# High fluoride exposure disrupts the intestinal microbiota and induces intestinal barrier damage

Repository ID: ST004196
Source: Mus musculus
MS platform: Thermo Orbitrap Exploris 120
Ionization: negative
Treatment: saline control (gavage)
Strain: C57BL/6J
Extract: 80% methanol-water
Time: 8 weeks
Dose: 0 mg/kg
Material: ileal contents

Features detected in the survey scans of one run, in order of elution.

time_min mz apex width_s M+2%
4.40 620.791 6.2e5 2 -
4.40 556.294 2.8e6 2 -
4.40 389.181 9.6e5 5 -
4.40 439.269 7.5e5 2 -
4.40 519.294 7.2e5 6 -
4.40 303.087 6.1e5 2 -
4.40 539.193 6.0e5 3 -
4.40 493.752 5.7e5 2 -
4.40 899.312 5.7e5 2 -
4.41 647.342 4.2e6 2 -
4.41 508.273 1.7e6 5 -
4.41 507.750 1.7e6 3 -
4.41 414.194 1.4e6 3 -
4.41 975.598 8.3e5 4 -
4.41 439.197 6.4e5 3 -
4.41 645.327 5.5e5 1 -
4.41 853.484 5.4e5 3 -
4.41 416.211 3.3e6 3 -
4.41 984.557 2.8e6 2 -
4.41 982.554 2.6e6 2 -
4.41 493.317 1.0e6 3 -
4.41 482.318 5.7e5 5 -
4.41 483.258 5.4e5 2 -
4.42 448.307 1.6e6 2 -
4.42 986.530 1.6e6 3 -
4.42 497.202 1.0e6 4 -
4.42 99.502 1.0e6 2 -
4.42 966.555 9.9e5 3 -
4.42 969.559 8.5e5 3 -
4.42 983.466 8.1e5 2 -
4.42 285.170 4.1e6 3 -
4.42 388.179 2.6e6 8 -
4.42 121.810 7.6e5 1 -
4.42 773.413 7.5e5 3 -
4.42 535.772 7.1e5 2 -
4.42 549.295 6.8e5 4 -
4.43 712.900 2.8e6 3 -
4.43 829.546 2.1e6 3 -
4.43 847.556 1.4e6 2 -
4.43 582.289 1.3e6 4 -
4.43 495.333 1.2e6 3 -
4.43 902.598 9.9e5 2 -
4.43 663.212 9.2e5 4 -
4.43 441.213 7.8e5 4 -
4.43 961.626 7.7e5 3 -
4.43 576.225 7.2e5 3 -
4.43 225.061 6.8e5 7 -
4.43 527.322 5.1e5 3 -
4.43 552.299 4.3e6 6 -
4.43 975.480 3.5e6 3 29
4.43 964.545 2.6e6 3 -
4.43 918.537 2.3e6 2 -
4.43 99.615 1.6e6 2 -
4.43 884.589 1.6e6 2 -
4.43 445.252 1.5e6 3 -
4.43 548.246 1.1e6 4 -
4.43 588.163 1.1e6 6 -
4.43 90.619 1.0e6 2 -
4.43 391.178 9.8e5 8 -
4.43 955.577 8.4e5 6 -
4.43 385.094 6.5e5 1 -
4.43 90.731 6.0e5 2 -
4.43 92.396 5.4e5 2 -
4.44 99.504 3.0e6 2 -
4.44 225.149 2.9e6 3 -
4.44 937.570 2.6e6 3 -
4.44 978.630 2.6e6 2 -
4.44 525.215 2.5e6 3 -
4.44 115.920 1.6e6 6 -
4.44 449.180 1.3e6 3 -
4.44 635.415 1.3e6 2 -
4.44 992.506 1.1e6 5 -
4.44 533.242 9.2e5 4 -
4.44 636.419 9.2e5 2 -
4.44 536.321 9.0e5 2 -
4.44 547.269 8.7e5 3 -
4.44 391.248 8.3e5 3 -
4.44 507.204 8.1e5 3 -
4.44 909.047 8.0e5 2 -
4.44 320.153 7.5e5 5 -
4.44 372.184 6.6e5 5 -
4.44 183.139 5.6e5 2 -
4.44 904.558 4.4e6 2 -
4.44 939.581 2.0e6 4 -
4.44 953.562 1.5e6 5 -
4.44 492.763 1.5e6 3 -
4.44 715.373 1.3e6 3 -
4.44 813.550 9.5e5 3 -
4.44 626.335 8.1e5 2 -
4.44 851.544 7.1e5 2 -
4.44 374.200 6.3e5 6 -
4.44 117.019 6.3e5 13 -
4.44 482.257 6.1e5 4 -
4.44 545.314 5.4e5 4 -
4.45 671.273 2.8e6 4 -
4.45 553.303 1.5e6 5 -
4.45 255.160 1.3e6 2 -
4.45 535.272 1.2e6 7 -
4.45 732.399 9.9e5 2 -
4.45 991.594 9.1e5 3 -
4.45 562.210 7.8e5 2 -
4.45 509.218 6.9e5 7 -
4.45 363.217 6.6e5 3 -
4.45 544.240 6.3e5 4 -
4.45 967.549 6.3e5 5 -
4.45 397.186 6.1e5 3 -
4.45 244.155 3.4e6 2 -
4.45 341.073 2.3e6 3 -
4.45 950.529 1.9e6 3 -
4.45 377.105 9.7e5 8 -
4.45 870.572 9.0e5 2 -
4.45 179.056 8.0e5 19 -
4.45 367.176 6.1e5 2 -
4.45 446.256 5.8e5 3 -
4.45 661.359 5.1e5 3 -
4.46 914.525 1.4e6 4 -
4.46 285.040 1.1e6 3 -
4.46 228.132 1.0e6 3 -
4.46 475.266 8.0e5 3 -
4.46 834.570 6.8e5 3 -
4.46 251.095 3.5e6 4 -
4.46 976.614 2.8e6 2 -
4.46 587.162 2.6e6 6 -
4.46 426.285 2.0e6 2 -
4.46 283.191 1.5e6 2 -
4.46 443.227 6.4e5 4 -
4.46 581.283 3.1e6 3 -
4.46 242.176 1.6e6 2 -
4.46 459.251 1.2e6 7 -
4.46 589.162 7.2e5 6 -
4.46 785.425 5.7e5 2 -
4.47 393.100 1.2e6 8 -
4.47 668.252 9.0e5 3 -
4.47 503.225 8.9e5 2 -
4.47 487.163 7.2e5 6 -
4.47 381.194 2.2e6 5 -
4.47 496.323 1.6e6 4 -
4.47 604.303 9.3e5 2 -
4.47 992.605 9.2e5 4 -
4.47 375.274 9.1e5 5 -
4.47 378.195 7.9e5 5 -
4.47 252.073 5.9e5 4 -
4.47 551.283 5.8e5 3 -
4.48 457.262 1.8e6 4 -
4.48 286.603 1.2e6 11 -
4.48 757.271 1.2e6 3 -
4.48 954.566 7.5e5 4 -
4.48 571.314 6.2e5 4 -
4.48 996.571 6.0e5 2 -
4.48 508.327 4.4e6 2 -
4.48 328.122 1.1e6 2 -
4.48 549.307 8.7e5 3 -
4.48 430.063 8.5e5 2 -
4.48 260.108 7.9e5 4 -
4.48 485.255 7.6e5 4 -
4.48 675.296 7.2e5 3 -
4.48 521.311 7.0e5 5 -
4.48 556.298 6.2e5 3 -
4.48 492.332 5.8e5 2 -
4.48 399.195 5.8e5 2 -
4.48 624.248 5.4e5 5 -
4.48 972.580 5.2e5 2 -
4.49 893.506 4.2e6 6 -
4.49 330.137 3.7e6 3 -
4.49 329.233 2.5e6 3 -
4.49 499.750 2.2e6 4 -
4.49 365.233 9.5e5 3 -
4.49 346.168 8.0e5 5 -
4.49 327.123 7.6e5 2 -
4.49 439.225 6.6e5 2 -
4.49 809.518 5.8e5 3 -
4.49 818.380 5.8e5 2 -
4.49 507.331 5.5e5 3 -
4.49 633.328 5.4e5 3 -
4.49 935.551 5.3e5 3 -
4.49 289.617 8.0e5 4 -
4.50 360.108 3.5e6 2 -
4.50 368.152 2.0e6 7 -
4.50 785.356 2.0e6 2 -
4.50 984.515 6.5e5 3 -
4.50 422.262 5.1e5 4 -
4.50 433.014 5.0e5 2 -
4.50 298.115 4.2e6 3 -
4.50 794.393 1.8e6 2 -
4.50 485.292 1.2e6 2 -
4.50 405.188 1.1e6 2 -
4.50 647.342 1.1e6 3 -
4.50 366.174 8.6e5 3 -
4.50 195.811 7.8e5 3 -
4.50 627.368 7.2e5 4 -
4.50 675.304 7.1e5 3 -
4.50 315.624 5.8e5 5 -
4.50 478.262 5.0e5 3 -
4.51 134.894 4.0e6 14 -
4.51 703.238 3.5e6 2 15
4.51 343.118 1.2e6 2 -
4.51 827.529 1.0e6 3 -
4.51 538.283 5.8e5 6 -
4.51 489.321 5.6e5 4 -
4.51 199.805 5.3e5 4 -
